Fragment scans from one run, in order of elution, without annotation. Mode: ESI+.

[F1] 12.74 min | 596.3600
199.1216;8%|201.1235;2%|211.0844;2%|211.1118;34%|224.1150;2%|225.1315;4%|229.1351;3%|281.1896;100%|282.1861;6%|282.1963;16%|284.2470;3%|386.2010;3%|410.2845;3%|496.8143;2%|538.3623;3%|539.2695;2%|568.0203;13%|568.0399;6%

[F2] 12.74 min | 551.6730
89.0593;32%|133.0827;41%|133.0980;46%|144.0753;100%|166.0854;71%|177.1127;28%|211.1095;61%|212.1130;29%|221.1386;24%|282.1949;37%|383.7011;33%

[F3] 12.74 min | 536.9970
85.1021;61%|133.0893;99%|188.1037;60%|210.1177;51%|232.1261;57%|287.1544;55%|333.1851;63%|377.2101;76%|421.2390;59%|497.2792;100%|525.2908;69%

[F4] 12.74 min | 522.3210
90.0699;17%|111.1265;15%|133.0825;20%|166.0904;12%|211.1125;65%|223.1112;17%|223.1230;28%|237.1299;35%|279.1717;100%|279.1850;45%|280.2621;27%|295.1564;20%|331.3284;11%|377.2217;20%|416.3040;12%|491.4056;11%|501.3407;11%

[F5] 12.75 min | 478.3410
81.0724;16%|81.0782;6%|156.0559;6%|173.0238;3%|198.0997;6%|198.1136;6%|200.1957;4%|211.0541;3%|211.1151;3%|223.1105;59%|224.1166;4%|224.1282;3%|236.1182;10%|237.1257;10%|237.1383;8%|241.1103;2%|250.1360;5%|279.1456;2%|279.1743;100%|280.1835;21%|280.2642;6%|297.2333;2%|302.0779;2%|318.1475;2%|318.1620;8%|352.1938;3%|420.0459;2%|437.2982;5%

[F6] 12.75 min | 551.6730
89.0624;71%|131.0746;67%|144.0795;71%|167.0914;71%|188.1024;84%|211.1123;77%|225.1233;67%|282.1815;66%|320.1711;71%|419.2254;100%|443.4283;72%|449.7510;83%|513.3779;71%

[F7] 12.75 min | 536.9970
133.0835;43%|144.0818;100%|166.0919;50%|188.1007;47%|333.1901;47%|413.2953;35%|413.3144;37%|415.2831;30%|419.2373;44%|457.3295;37%|497.2789;65%

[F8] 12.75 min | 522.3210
133.0839;28%|144.0749;12%|210.1125;9%|221.1436;11%|223.1190;16%|237.1209;9%|253.1208;7%|269.1435;9%|279.1775;100%|280.2621;19%|377.2159;8%|466.3398;10%|478.3636;7%|481.3124;7%|504.3756;11%|516.7924;8%

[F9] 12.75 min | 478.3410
98.0962;3%|156.0547;3%|156.0621;3%|183.0773;3%|183.0871;3%|197.1090;6%|198.1080;3%|200.2017;8%|221.0885;3%|223.1114;47%|224.1089;3%|224.1217;5%|236.1159;10%|237.1152;3%|237.1291;13%|238.1333;3%|250.1379;3%|279.1749;100%|280.1772;16%|280.1959;13%|280.2567;8%|280.2764;3%|295.2071;3%|317.1403;3%|318.1647;3%|367.1445;3%|396.4248;4%|437.2861;3%

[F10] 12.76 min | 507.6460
156.9630;8%|162.0263;10%|211.1480;6%|215.1349;6%|230.1445;7%|283.1787;8%|287.1166;7%|333.1931;18%|399.2788;6%|458.7137;7%|466.9648;6%|467.3474;100%|468.3546;21%|499.3511;15%

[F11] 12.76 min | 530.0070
89.0659;35%|146.0878;42%|181.1088;35%|199.0914;33%|199.1285;55%|247.0480;72%|248.0519;37%|270.1161;33%|304.2319;47%|319.1846;87%|331.1088;33%|342.2198;35%|364.2223;48%|416.1119;52%|428.2980;37%|488.2939;40%|489.3221;65%|489.3405;50%|502.3110;45%|512.3738;40%|512.4730;38%|515.2321;100%|515.2944;97%

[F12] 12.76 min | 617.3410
101.0561;28%|175.1355;58%|191.1756;28%|207.1388;41%|227.1034;70%|231.1465;29%|251.0959;32%|257.1978;30%|269.2098;83%|279.1784;61%|281.1885;53%|303.1979;64%|332.1968;32%|339.1959;34%|341.2438;29%|418.3517;30%|449.2670;53%|461.2725;30%|467.3311;34%|479.3361;28%|524.3270;28%|538.6580;30%|548.2782;34%|576.3667;100%|584.1738;47%|585.3640;29%|599.4147;41%|600.3734;34%

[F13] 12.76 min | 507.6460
89.0592;9%|91.0592;14%|133.0855;11%|144.0752;15%|161.1429;10%|177.1200;11%|188.0180;7%|188.1131;7%|256.2373;5%|271.2060;5%|285.0754;5%|295.1695;5%|324.2778;6%|376.2292;16%|420.2963;6%|466.3669;6%|467.3468;100%

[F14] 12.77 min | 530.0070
102.0746;65%|141.9938;35%|144.0795;76%|166.0908;45%|202.0439;78%|228.9176;37%|234.1883;59%|235.1355;65%|262.2276;49%|275.2080;96%|281.1894;98%|291.2497;41%|297.1628;39%|311.1512;39%|315.1955;39%|331.2130;47%|334.1672;55%|342.1911;39%|349.1812;100%|377.2470;49%|425.2863;45%|426.2672;86%|489.3400;39%|490.2200;43%|502.3241;39%|510.3347;39%|525.2781;49%

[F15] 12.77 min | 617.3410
96.9247;37%|99.1157;40%|172.1535;37%|188.1040;56%|189.1262;44%|205.1541;60%|208.9787;44%|211.1190;46%|212.1234;53%|267.1735;37%|279.1745;75%|281.1765;46%|281.1912;37%|295.2000;39%|317.1641;79%|333.1266;40%|336.1443;74%|337.1895;100%|339.1515;77%|418.2954;39%|532.3892;42%|534.9960;42%|538.0116;49%|539.0001;53%|556.3628;47%|599.4324;58%|600.4192;60%|614.4002;61%

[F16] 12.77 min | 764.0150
134.0881;43%|144.0750;78%|159.1458;43%|166.0869;33%|175.1427;27%|186.1253;27%|210.1189;89%|223.1521;40%|263.1682;38%|281.8343;29%|283.1996;61%|310.7137;28%|329.1932;30%|394.2834;37%|417.0334;27%|450.4257;27%|458.3328;63%|547.4669;30%|565.2657;27%|584.4523;39%|633.2827;28%|651.4056;37%|730.4757;96%|730.9609;64%|731.4561;100%|735.4866;50%|741.4467;32%|750.0234;28%

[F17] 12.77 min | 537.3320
98.0740;11%|133.0793;11%|144.1435;14%|177.1155;17%|210.1093;30%|225.0845;13%|233.1355;11%|236.1253;11%|251.1449;13%|265.1568;17%|323.1682;12%|347.1685;10%|351.9150;11%|396.2211;12%|413.3259;16%|414.8222;17%|419.5126;40%|463.2478;11%|479.1133;11%|497.2789;100%|497.3125;23%|537.3337;12%

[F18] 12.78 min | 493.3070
89.0597;12%|120.0871;16%|133.0899;21%|215.0892;16%|249.2140;15%|257.2678;13%|261.0389;21%|265.1964;19%|294.1536;15%|333.2199;13%|358.2935;12%|412.3542;21%|413.3219;100%|413.3463;32%|414.3232;40%|414.3424;35%|419.2121;12%|425.3856;15%|431.3936;13%|438.1037;12%|458.3659;29%|482.5213;59%|484.9576;13%|493.3094;18%

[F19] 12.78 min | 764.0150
113.0540;15%|144.0749;18%|158.1031;13%|173.1180;31%|210.1200;27%|224.1304;13%|232.1243;17%|243.1549;14%|281.1866;16%|312.2688;18%|316.3098;17%|393.2914;14%|393.3083;16%|394.3061;20%|419.2261;20%|430.2766;26%|485.2999;14%|505.2974;14%|517.1687;28%|647.0663;14%|652.3581;14%|686.4463;26%|692.9968;18%|730.4780;38%|730.5081;20%|730.9858;100%|741.9891;14%|764.0120;74%

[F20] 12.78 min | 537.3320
175.0902;39%|188.1066;52%|193.1027;34%|211.1156;100%|222.1896;37%|235.1159;51%|237.1251;51%|248.1207;34%|271.0174;31%|277.1846;32%|279.1557;34%|281.2903;39%|282.2798;38%|285.1820;47%|299.1816;35%|338.2822;94%|397.2409;34%|413.3151;34%|414.8122;55%|443.1460;41%|447.3584;30%|496.3230;38%|497.2683;90%|497.2863;77%|509.3530;38%|509.6573;38%|509.9774;39%|523.2564;32%

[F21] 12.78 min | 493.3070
71.0933;8%|89.0607;7%|144.0772;9%|144.0842;12%|213.0946;10%|295.2975;8%|325.3120;7%|335.1559;6%|386.1749;6%|403.3515;8%|413.3169;100%|413.3435;7%|437.2357;7%|453.3295;13%|466.3373;8%|472.3499;9%|477.2953;9%|482.2674;7%|493.3030;12%

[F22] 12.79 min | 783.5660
259.2010;3%|301.1458;3%|327.2019;2%|371.2366;3%|393.2948;100%|393.3093;28%|394.2967;18%|394.3194;2%|413.2657;73%|414.2638;4%|414.2770;3%|611.4641;2%|753.4767;5%|758.4810;2%

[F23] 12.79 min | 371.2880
83.0486;5%|83.0548;9%|98.1005;2%|101.0546;15%|101.0609;34%|111.0452;100%|112.0482;5%|123.1160;3%|129.0519;39%|129.0588;23%|147.0693;3%|161.0979;3%|161.1401;5%|163.1462;3%|178.9663;4%|205.1414;3%|219.9996;3%|227.1705;7%|237.1089;3%|257.2272;3%|257.2438;7%|260.2396;2%|266.1544;3%|281.0436;2%|285.1167;6%|285.2154;3%|285.2249;4%|331.1857;5%

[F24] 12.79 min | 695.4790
85.1033;16%|87.0423;36%|117.0924;69%|127.1470;27%|131.0679;22%|133.0848;100%|133.0918;32%|155.0974;14%|161.1198;21%|175.0947;15%|175.1053;26%|177.1211;16%|253.1475;14%|297.1870;30%|331.1893;16%|413.2638;26%|415.3110;14%|427.2083;15%|428.2190;17%|445.7745;18%|487.2115;14%|578.8895;25%|607.7943;64%|635.3163;17%|638.3840;25%|639.4504;15%|653.2617;16%|660.5210;23%

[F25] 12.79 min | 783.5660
108.0867;3%|201.1286;2%|233.1848;3%|366.2696;2%|393.2963;100%|393.3087;30%|394.3024;16%|404.2596;3%|413.2635;44%|413.2827;8%|414.2640;8%|439.3068;2%|463.8987;2%|679.4221;2%|686.9394;3%|699.3117;3%|708.4500;3%|715.3112;3%|753.4852;6%

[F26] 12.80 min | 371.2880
64.9800;3%|79.0512;3%|83.0497;4%|91.0619;4%|95.0942;4%|101.0583;29%|101.0653;34%|102.0542;4%|111.0431;42%|111.0491;21%|112.0325;4%|112.0520;5%|119.0891;6%|124.0553;5%|129.0564;100%|129.0770;10%|149.0481;6%|167.0590;4%|204.1791;3%|216.1826;3%|219.9823;3%|221.1574;4%|234.1302;3%|259.2464;3%|262.0721;4%|286.2578;3%|301.2710;3%|355.0778;4%

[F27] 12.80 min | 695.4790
71.0887;20%|89.0615;43%|111.1182;8%|117.0923;13%|118.0970;10%|119.9133;9%|133.0871;100%|134.0908;11%|155.0978;21%|175.0977;18%|177.1077;19%|177.1155;27%|193.1091;9%|283.1853;14%|329.2037;19%|333.1687;9%|369.1660;13%|398.1680;11%|441.2689;9%|485.3169;25%|523.8383;16%|531.3706;9%|532.3349;14%|612.9889;14%|649.4199;14%|665.9463;9%|680.4605;11%|695.4839;20%

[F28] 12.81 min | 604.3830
133.0826;23%|133.0906;59%|135.1233;23%|194.1262;22%|220.1620;23%|239.1403;24%|291.1299;29%|295.1727;22%|301.1793;29%|308.6839;71%|313.1785;27%|318.2946;39%|338.1788;31%|380.2802;24%|399.2729;28%|404.2542;100%|437.2132;22%|441.7645;24%|465.2775;22%|475.2005;28%|490.2888;52%|511.3151;24%|519.3168;23%|536.4990;24%|561.4929;29%|563.3167;22%|577.0723;34%

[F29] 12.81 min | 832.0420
204.1552;4%|221.0763;5%|221.0830;10%|222.0787;4%|223.1522;3%|281.0538;27%|282.0554;5%|308.2619;4%|341.0170;4%|342.0418;4%|355.0385;3%|355.0691;80%|356.0748;8%|372.0937;3%|429.0916;12%|503.1167;20%|664.9476;4%|686.4506;4%|686.9502;9%|687.4422;3%|708.9658;6%|715.9387;4%|715.9626;3%|716.8550;3%|737.9396;6%|753.4837;3%|761.4560;4%|832.0526;100%

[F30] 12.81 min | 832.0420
114.0675;9%|221.0851;19%|222.0826;5%|281.0478;21%|281.0569;27%|283.0577;5%|336.7468;8%|355.0641;31%|355.0829;33%|356.0774;14%|415.0367;20%|416.0391;11%|429.0884;10%|430.0829;12%|463.3228;4%|495.0291;5%|503.1107;10%|536.3423;17%|618.0129;5%|620.3145;8%|664.4407;10%|686.4305;4%|687.9489;4%|708.9499;6%|716.4547;4%|774.8825;4%|817.8069;4%|832.0408;100%

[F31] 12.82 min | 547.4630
89.0588;3%|91.0480;3%|109.1027;4%|121.0975;5%|137.1318;3%|145.0991;5%|162.9835;3%|187.0112;3%|187.1472;3%|241.1888;3%|243.1699;3%|243.1865;4%|257.2306;4%|261.1073;4%|267.2177;7%|273.1516;3%|283.1801;3%|285.2185;15%|285.2319;5%|303.2190;17%|303.2347;100%|304.2402;29%|423.2234;4%|429.2025;3%|433.3516;3%|443.4089;3%|464.2759;7%|466.9753;4%

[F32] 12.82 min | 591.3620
173.1125;34%|183.1235;31%|194.1019;32%|209.0864;70%|216.8468;69%|225.0911;32%|225.0989;63%|252.1490;34%|256.1870;32%|279.1912;39%|289.2003;38%|295.1665;45%|297.1852;59%|297.2011;30%|312.1958;31%|406.2000;32%|415.2000;46%|421.3034;34%|437.3002;87%|443.2063;43%|461.8900;100%|465.1982;47%|477.2748;35%|505.2904;42%|513.2598;45%|562.7002;54%|573.4091;68%|581.2469;53%

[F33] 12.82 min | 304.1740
91.0555;22%|119.0871;38%|132.0766;18%|133.1064;33%|139.0045;25%|159.1217;17%|175.1140;19%|178.1346;20%|220.1073;40%|220.1248;23%|221.1262;25%|222.1246;36%|225.0644;25%|247.2185;21%|258.2202;18%|260.1512;100%|261.0632;23%|261.1419;21%|261.1535;17%|271.3050;20%|274.1561;40%|275.0948;20%|275.1638;17%|286.2168;17%

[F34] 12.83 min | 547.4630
111.1214;10%|121.0673;4%|157.0992;4%|180.9000;4%|192.0819;5%|210.1167;5%|211.1175;5%|212.1116;4%|215.1443;8%|232.0046;7%|243.2138;4%|258.2312;4%|262.2242;6%|263.1733;5%|281.1888;5%|285.2195;19%|285.2373;6%|298.1979;4%|303.2336;100%|304.2363;9%|305.1497;6%|309.2054;5%|346.2689;4%|349.2263;6%|365.6932;5%|371.2540;7%|379.1520;8%|393.4169;5%

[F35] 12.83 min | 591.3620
86.0597;59%|158.0876;45%|177.1082;49%|198.9174;38%|209.0964;38%|211.1048;38%|221.1603;38%|223.1093;49%|229.1195;38%|251.0969;38%|255.1942;60%|266.2536;43%|278.1887;38%|281.1599;53%|283.2029;40%|295.1695;53%|297.1858;45%|315.0738;40%|349.0789;38%|410.1694;38%|436.2929;51%|476.4524;41%|529.1124;38%|551.3776;47%|573.3657;40%|573.3895;100%|574.3293;40%|574.4721;39%

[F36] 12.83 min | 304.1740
81.0652;30%|88.0241;34%|92.0598;36%|105.0681;33%|108.0899;41%|120.0900;33%|124.0891;30%|129.0742;98%|139.1188;72%|151.1149;48%|162.0303;34%|171.0809;37%|187.0326;44%|191.1321;41%|192.2118;31%|193.1047;55%|206.8811;31%|216.1525;44%|230.1586;41%|247.1299;36%|254.1636;37%|260.1379;31%|262.1607;48%|263.2107;77%|274.1593;39%|275.1664;55%|289.1849;100%|290.1873;44%

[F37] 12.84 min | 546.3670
80.0579;18%|88.9916;18%|89.0613;32%|149.1280;19%|175.1299;22%|188.1104;41%|206.1581;22%|211.1176;63%|221.0927;27%|259.0741;18%|265.1435;31%|265.1790;18%|273.1442;22%|285.2177;68%|297.1904;100%|303.2295;71%|305.1523;22%|307.2014;23%|345.2357;20%|361.2507;59%|378.1143;22%|417.2816;33%|446.7668;20%|479.2084;22%|529.2763;33%|529.3970;35%|533.6125;41%

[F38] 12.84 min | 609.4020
95.0877;34%|100.1067;34%|133.0845;63%|166.0960;44%|177.1122;100%|205.1572;35%|211.0766;44%|211.1505;56%|233.1251;34%|281.1967;82%|313.1746;32%|329.1953;93%|329.2704;34%|332.3124;65%|333.1956;93%|355.0616;38%|393.2537;35%|413.3039;54%|440.7840;66%|489.0570;44%|545.3647;43%|556.4077;56%|591.0501;35%

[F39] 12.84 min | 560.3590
95.0864;25%|100.1095;27%|157.0974;35%|163.1587;65%|175.1308;25%|186.1189;31%|205.1400;27%|211.1124;31%|238.2607;100%|266.9989;26%|280.1683;32%|283.1623;31%|290.1948;36%|295.1675;34%|296.2007;25%|306.2104;26%|327.2094;25%|332.1614;25%|343.6844;36%|354.9556;64%|371.8114;32%|488.3571;31%|516.1273;29%|516.3535;26%|519.2675;100%|519.3199;34%|525.3584;30%|547.3458;40%

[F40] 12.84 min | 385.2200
102.0101;5%|102.0139;12%|113.1320;4%|118.9694;5%|118.9769;12%|123.1155;6%|131.0800;4%|133.0849;5%|140.9721;6%|145.0998;7%|147.0316;5%|157.0731;6%|160.9966;5%|161.1290;6%|202.1179;5%|214.1288;5%|219.1346;5%|229.0762;5%|230.1095;5%|231.0913;5%|273.1183;100%|274.1275;4%|274.1366;7%|329.2042;6%|358.3431;5%|367.0148;5%|367.2234;6%|368.3679;5%

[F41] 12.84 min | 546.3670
143.0927;17%|157.0942;24%|180.0613;20%|207.1709;17%|221.1330;17%|223.1746;17%|241.0061;18%|250.9038;26%|252.9665;17%|285.2155;21%|285.2240;42%|291.1281;32%|297.1920;37%|297.2015;28%|303.2196;21%|303.2368;100%|304.0347;27%|313.1542;37%|318.1893;25%|319.1685;23%|325.8184;26%|335.1360;17%|384.0654;17%|387.2375;19%|403.7445;23%|438.2783;24%|472.2591;22%|517.9987;27%

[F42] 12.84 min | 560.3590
117.0884;19%|155.0110;19%|159.1445;29%|220.1047;19%|235.1726;22%|237.0255;43%|265.1140;16%|270.1238;50%|293.1872;15%|373.1844;18%|383.2593;17%|393.8891;100%|454.2771;17%|457.3341;19%|496.3265;20%|497.3090;16%|515.4208;16%|519.2529;38%|519.3718;21%|520.2604;21%|543.3327;17%|549.3205;35%|553.3785;34%|560.3586;16%

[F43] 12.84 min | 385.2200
67.0551;31%|102.0072;19%|102.0919;23%|133.0106;24%|160.9916;83%|161.0001;100%|170.1896;19%|173.0898;23%|193.1553;19%|214.1358;20%|215.0953;24%|215.1064;21%|228.1351;19%|230.1534;18%|245.1874;32%|255.1282;28%|273.1289;77%|273.1493;22%|274.1205;19%|274.1362;32%|301.1735;18%|329.1886;20%|344.3239;37%|345.1450;35%|351.2957;26%|357.8782;22%

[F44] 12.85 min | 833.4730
60.0886;2%|117.0926;2%|221.0853;9%|281.0501;4%|282.0617;2%|284.7793;2%|295.1041;5%|295.1144;2%|341.0297;3%|355.0632;10%|355.0793;4%|356.0703;9%|357.0616;5%|371.1467;2%|416.0344;2%|430.0941;3%|496.3389;2%|510.6639;1%|598.9008;1%|620.4293;2%|642.4014;2%|642.9254;2%|664.4341;1%|670.4722;2%|776.4706;2%|793.0830;2%|810.8447;2%|833.4720;100%

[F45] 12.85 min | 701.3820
101.1232;11%|105.0394;13%|151.1489;9%|233.1658;11%|279.1789;9%|291.2253;18%|316.1727;16%|329.2025;29%|398.2713;8%|429.2653;13%|487.6691;14%|570.3703;8%|598.4156;13%|620.4094;9%|620.8858;9%|630.7414;9%|639.4075;9%|642.4233;73%|642.9223;91%|643.4246;100%|643.9183;22%|659.4054;10%|660.2982;9%|666.5087;8%|674.4355;8%|678.9674;22%|683.3848;9%|683.4258;41%

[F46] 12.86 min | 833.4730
115.0693;1%|205.1388;2%|207.0434;1%|221.0736;1%|221.0858;2%|248.1805;1%|268.0749;2%|281.0510;7%|282.0503;2%|283.0543;2%|285.1861;1%|355.0676;12%|356.0748;10%|357.0677;1%|430.0823;2%|430.0961;2%|430.3269;3%|431.0794;1%|504.1174;1%|521.4646;1%|628.9027;2%|634.4304;2%|638.7421;2%|642.4357;5%|642.9232;2%|650.4270;2%|753.6714;1%|833.4740;100%

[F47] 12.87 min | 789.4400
97.0617;1%|115.0777;2%|173.1175;2%|174.1223;2%|185.1151;1%|231.1724;1%|233.1743;2%|278.0997;2%|281.1811;3%|328.2385;3%|337.2465;1%|387.2422;4%|425.3185;1%|433.2470;2%|479.3790;1%|483.3643;2%|490.1436;3%|502.3571;1%|503.3355;2%|514.4017;2%|554.3816;6%|558.4467;4%|620.4124;5%|637.1753;2%|663.5988;1%|773.5661;2%|773.7086;1%|789.4433;100%

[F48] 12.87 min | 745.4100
101.1012;1%|119.0944;1%|147.1584;1%|283.8496;1%|286.6969;1%|311.2058;1%|395.1434;1%|431.2737;2%|435.2018;1%|491.3616;1%|494.9260;1%|537.3793;1%|545.8477;1%|547.0255;1%|579.3548;1%|580.2088;1%|598.4000;6%|598.8939;4%|599.3743;1%|620.9173;2%|627.3848;1%|627.4207;1%|646.8700;1%|676.9525;1%|688.4775;1%|690.9436;1%|695.4249;1%|745.4209;100%

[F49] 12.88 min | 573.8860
71.0879;9%|89.0596;46%|111.1180;8%|133.0864;100%|144.0765;95%|166.0890;70%|177.1141;60%|188.1033;40%|210.1154;21%|221.1403;19%|289.1630;7%|309.1906;6%|331.1826;6%|375.2066;6%|377.2168;17%|378.2136;7%|391.2018;6%|421.2399;17%|463.2587;10%|525.2992;6%|527.3931;6%|569.3004;9%|569.3219;7%

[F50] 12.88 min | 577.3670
576.3832;4%|576.8837;85%|577.3865;100%

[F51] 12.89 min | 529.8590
81.0705;8%|89.0601;11%|124.0868;27%|133.0860;20%|144.0802;100%|166.0891;45%|177.1110;12%|179.1254;8%|188.1039;17%|191.1334;10%|213.0986;7%|289.1720;11%|394.7549;18%|421.2372;7%|443.2968;14%|465.2797;9%|473.4016;10%|481.2807;7%|485.3539;9%|525.2903;8%

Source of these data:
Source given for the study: cover crops
Preparation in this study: Root exudates analyzed by UPLC coupled to Xevo G2-XS Q-TOF mass spectrometer in fast DDA mode.
Material: root exudate
Data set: CoverCrop RootExudates LCMS/MS DDA
